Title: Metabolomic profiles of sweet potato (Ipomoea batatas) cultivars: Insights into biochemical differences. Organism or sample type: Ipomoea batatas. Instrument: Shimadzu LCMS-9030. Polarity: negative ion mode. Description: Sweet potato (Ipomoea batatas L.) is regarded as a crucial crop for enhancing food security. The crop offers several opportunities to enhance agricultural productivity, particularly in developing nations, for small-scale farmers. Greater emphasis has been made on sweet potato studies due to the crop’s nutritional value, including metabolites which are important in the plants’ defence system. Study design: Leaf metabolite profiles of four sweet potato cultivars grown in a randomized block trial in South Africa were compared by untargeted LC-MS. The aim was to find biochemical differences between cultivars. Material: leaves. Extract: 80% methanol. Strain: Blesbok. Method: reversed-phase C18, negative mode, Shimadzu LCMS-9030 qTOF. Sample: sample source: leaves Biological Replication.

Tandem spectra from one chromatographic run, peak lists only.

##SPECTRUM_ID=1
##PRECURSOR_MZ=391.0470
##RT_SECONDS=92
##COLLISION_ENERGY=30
216.9897 = 999
179.0367 = 283
//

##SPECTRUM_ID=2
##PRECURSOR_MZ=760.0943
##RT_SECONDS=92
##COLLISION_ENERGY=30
622.4250 = 165
425.0190 = 514
408.0116 = 612
407.0105 = 999
405.9987 = 851
//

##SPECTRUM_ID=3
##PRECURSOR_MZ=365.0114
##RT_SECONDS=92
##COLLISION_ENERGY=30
210.9939 = 599
153.0196 = 999
109.0283 = 445
//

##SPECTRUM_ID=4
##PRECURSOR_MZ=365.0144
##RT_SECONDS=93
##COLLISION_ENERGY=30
210.9912 = 685
153.0186 = 401
120.9965 = 999
109.0293 = 487
//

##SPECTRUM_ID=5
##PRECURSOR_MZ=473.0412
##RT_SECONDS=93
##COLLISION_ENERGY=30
375.0710 = 592
353.0853 = 332
191.0560 = 999
179.0358 = 625
//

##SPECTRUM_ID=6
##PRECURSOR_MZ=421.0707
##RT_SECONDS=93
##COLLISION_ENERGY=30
375.0700 = 999
201.0166 = 621
191.0547 = 80
179.0350 = 370
157.0259 = 136
//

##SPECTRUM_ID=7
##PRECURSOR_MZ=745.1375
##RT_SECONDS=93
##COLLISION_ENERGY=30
391.0443 = 999
375.0676 = 182
353.0893 = 229
//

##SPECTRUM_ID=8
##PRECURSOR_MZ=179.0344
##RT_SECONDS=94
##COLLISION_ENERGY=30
134.0392 = 999
//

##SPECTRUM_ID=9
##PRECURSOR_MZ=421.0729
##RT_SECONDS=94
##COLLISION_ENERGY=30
375.0709 = 999
201.0170 = 934
184.0666 = 59
179.0346 = 453
135.0458 = 158
//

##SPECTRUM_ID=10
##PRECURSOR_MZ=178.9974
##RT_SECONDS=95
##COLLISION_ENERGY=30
135.0430 = 999
//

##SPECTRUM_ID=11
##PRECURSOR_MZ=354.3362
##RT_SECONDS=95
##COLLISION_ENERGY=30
192.0595 = 847
191.0558 = 999
180.0382 = 399
179.0348 = 353
173.0448 = 54
162.0282 = 34
136.0479 = 642
135.1034 = 47
135.0443 = 889
134.0360 = 70
127.0390 = 37
112.0484 = 23
//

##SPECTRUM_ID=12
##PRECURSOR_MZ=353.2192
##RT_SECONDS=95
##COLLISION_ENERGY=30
191.1499 = 21
191.1374 = 27
191.0560 = 999
179.0347 = 327
173.0452 = 28
161.0242 = 46
135.0448 = 828
134.0368 = 78
127.0394 = 31
111.0446 = 22
//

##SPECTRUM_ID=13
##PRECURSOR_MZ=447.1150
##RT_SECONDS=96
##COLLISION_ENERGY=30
152.0106 = 999
//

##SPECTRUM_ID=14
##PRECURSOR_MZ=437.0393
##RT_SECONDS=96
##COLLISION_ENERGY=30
275.0185 = 999
275.0093 = 938
211.9198 = 885
//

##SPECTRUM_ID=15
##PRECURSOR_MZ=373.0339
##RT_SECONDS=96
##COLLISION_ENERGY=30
149.0605 = 999
//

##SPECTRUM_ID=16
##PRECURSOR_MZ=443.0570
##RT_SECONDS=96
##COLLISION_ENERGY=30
375.0715 = 999
201.0169 = 836
191.0569 = 400
179.0347 = 514
//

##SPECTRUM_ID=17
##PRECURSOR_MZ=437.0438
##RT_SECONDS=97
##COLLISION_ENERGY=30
275.0208 = 999
170.9584 = 327
//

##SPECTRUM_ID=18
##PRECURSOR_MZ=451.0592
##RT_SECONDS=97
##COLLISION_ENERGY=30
191.0556 = 999
179.0342 = 944
//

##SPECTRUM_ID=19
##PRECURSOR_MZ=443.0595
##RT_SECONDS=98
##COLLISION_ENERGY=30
375.0688 = 999
201.0181 = 579
//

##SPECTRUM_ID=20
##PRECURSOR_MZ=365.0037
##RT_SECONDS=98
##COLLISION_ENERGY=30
153.0197 = 894
119.0501 = 999
//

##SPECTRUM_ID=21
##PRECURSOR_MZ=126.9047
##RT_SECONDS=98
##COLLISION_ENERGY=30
126.9020 = 999
//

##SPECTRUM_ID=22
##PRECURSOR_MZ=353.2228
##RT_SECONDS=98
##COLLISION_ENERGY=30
191.1405 = 40
191.0559 = 999
179.0348 = 340
173.0452 = 46
161.0233 = 37
135.1214 = 33
135.0446 = 845
134.0368 = 94
127.0393 = 48
111.0445 = 23
//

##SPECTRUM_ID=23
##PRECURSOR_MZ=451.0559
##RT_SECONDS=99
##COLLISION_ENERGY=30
191.0533 = 999
//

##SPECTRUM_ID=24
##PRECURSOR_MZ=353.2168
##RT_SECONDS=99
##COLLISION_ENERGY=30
191.1418 = 45
191.0562 = 999
179.0349 = 297
173.0448 = 34
171.0301 = 20
161.0239 = 35
155.0352 = 21
135.0448 = 822
134.0371 = 92
127.0398 = 26
111.0452 = 30
107.0493 = 27
//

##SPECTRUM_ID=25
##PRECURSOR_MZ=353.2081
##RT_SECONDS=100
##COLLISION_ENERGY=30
191.1352 = 24
191.0560 = 999
179.0351 = 305
173.0451 = 31
161.0248 = 25
135.1099 = 25
135.0448 = 763
134.0369 = 67
127.0400 = 31
107.0497 = 40
//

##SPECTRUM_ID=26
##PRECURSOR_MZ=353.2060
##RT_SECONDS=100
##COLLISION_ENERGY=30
191.1313 = 35
191.0561 = 999
179.0350 = 403
173.0441 = 21
161.0235 = 44
155.0362 = 24
135.0446 = 882
134.0370 = 112
127.0390 = 38
111.0451 = 35
107.0501 = 25
//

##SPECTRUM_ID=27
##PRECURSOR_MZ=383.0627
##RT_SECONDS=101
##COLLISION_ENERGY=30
219.0270 = 999
//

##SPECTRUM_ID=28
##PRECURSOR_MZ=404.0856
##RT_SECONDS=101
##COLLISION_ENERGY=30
179.0319 = 999
161.0242 = 827
//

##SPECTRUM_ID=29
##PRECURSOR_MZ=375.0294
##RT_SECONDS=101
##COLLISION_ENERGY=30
201.0180 = 999
179.0359 = 361
161.0258 = 168
157.0259 = 500
149.0596 = 185
137.0257 = 77
135.0450 = 572
//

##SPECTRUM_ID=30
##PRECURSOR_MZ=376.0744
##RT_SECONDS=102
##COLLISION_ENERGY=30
202.0190 = 999
//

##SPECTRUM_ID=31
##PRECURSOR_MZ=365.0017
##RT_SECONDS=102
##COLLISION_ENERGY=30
153.0194 = 999
//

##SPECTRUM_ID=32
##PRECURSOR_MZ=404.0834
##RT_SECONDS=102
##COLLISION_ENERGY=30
161.0231 = 999
//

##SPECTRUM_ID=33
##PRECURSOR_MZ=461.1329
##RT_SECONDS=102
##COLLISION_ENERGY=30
167.0335 = 999
//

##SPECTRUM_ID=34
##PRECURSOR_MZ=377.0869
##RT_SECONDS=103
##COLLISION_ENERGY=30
161.0241 = 999
//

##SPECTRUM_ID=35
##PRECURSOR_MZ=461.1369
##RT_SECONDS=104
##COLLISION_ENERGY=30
167.0343 = 999
//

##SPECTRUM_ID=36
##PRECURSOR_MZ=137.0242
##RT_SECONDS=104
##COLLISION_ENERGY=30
108.0221 = 999
//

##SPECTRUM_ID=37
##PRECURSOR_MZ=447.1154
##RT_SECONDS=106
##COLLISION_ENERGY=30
152.0111 = 999
//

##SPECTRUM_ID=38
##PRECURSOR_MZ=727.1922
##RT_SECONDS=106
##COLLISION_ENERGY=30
199.0268 = 999
//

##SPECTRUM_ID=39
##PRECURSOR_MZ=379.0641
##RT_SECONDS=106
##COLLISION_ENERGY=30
173.0446 = 999
//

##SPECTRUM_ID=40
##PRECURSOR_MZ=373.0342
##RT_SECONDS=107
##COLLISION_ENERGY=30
219.0291 = 681
149.0619 = 999
//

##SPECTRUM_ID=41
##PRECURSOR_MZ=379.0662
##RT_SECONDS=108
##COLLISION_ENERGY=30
173.0447 = 999
137.0236 = 396
135.0439 = 283
//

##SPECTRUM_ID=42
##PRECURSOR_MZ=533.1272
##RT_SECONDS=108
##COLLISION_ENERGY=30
191.0551 = 999
179.0367 = 518
//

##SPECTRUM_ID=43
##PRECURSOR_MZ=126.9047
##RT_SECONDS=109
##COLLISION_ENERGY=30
126.9052 = 999
//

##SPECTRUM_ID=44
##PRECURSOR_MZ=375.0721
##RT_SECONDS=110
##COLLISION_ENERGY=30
201.0177 = 999
179.0343 = 565
135.0461 = 454
//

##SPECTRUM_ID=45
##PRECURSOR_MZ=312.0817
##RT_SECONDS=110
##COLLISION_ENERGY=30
189.3816 = 999
//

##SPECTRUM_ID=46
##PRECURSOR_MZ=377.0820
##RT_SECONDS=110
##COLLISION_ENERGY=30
161.0235 = 999
//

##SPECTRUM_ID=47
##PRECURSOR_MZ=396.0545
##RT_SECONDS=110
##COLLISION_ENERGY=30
173.0453 = 999
//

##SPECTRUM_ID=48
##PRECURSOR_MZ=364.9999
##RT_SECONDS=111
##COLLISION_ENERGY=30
120.9961 = 999
//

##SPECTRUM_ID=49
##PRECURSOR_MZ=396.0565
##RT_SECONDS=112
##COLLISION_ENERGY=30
173.0433 = 999
//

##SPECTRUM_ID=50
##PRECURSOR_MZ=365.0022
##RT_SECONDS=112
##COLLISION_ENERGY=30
119.0507 = 999
//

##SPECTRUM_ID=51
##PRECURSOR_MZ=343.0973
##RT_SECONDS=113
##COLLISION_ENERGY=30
236.0698 = 999
//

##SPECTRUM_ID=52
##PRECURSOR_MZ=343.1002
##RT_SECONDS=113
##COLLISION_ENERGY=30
135.0444 = 999
//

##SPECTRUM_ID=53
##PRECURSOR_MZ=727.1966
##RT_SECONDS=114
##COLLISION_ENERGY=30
217.0363 = 556
199.0251 = 999
154.9852 = 319
//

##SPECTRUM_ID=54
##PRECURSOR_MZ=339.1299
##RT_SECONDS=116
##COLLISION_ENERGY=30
235.2474 = 999
//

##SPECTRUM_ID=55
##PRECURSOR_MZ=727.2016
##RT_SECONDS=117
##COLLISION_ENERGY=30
217.0372 = 539
199.0277 = 574
197.4827 = 174
175.0247 = 999
//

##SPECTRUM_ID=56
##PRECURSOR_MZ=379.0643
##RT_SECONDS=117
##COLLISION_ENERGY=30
173.0443 = 999
//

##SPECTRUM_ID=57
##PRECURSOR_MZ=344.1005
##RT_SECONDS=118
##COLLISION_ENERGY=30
309.3305 = 868
240.1419 = 999
//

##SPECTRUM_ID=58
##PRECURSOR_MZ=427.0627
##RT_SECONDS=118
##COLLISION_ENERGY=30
179.0354 = 999
//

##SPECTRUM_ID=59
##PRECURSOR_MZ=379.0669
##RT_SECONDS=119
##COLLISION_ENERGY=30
173.0446 = 999
//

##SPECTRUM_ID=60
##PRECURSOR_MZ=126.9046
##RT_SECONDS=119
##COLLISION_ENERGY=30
126.9058 = 999
//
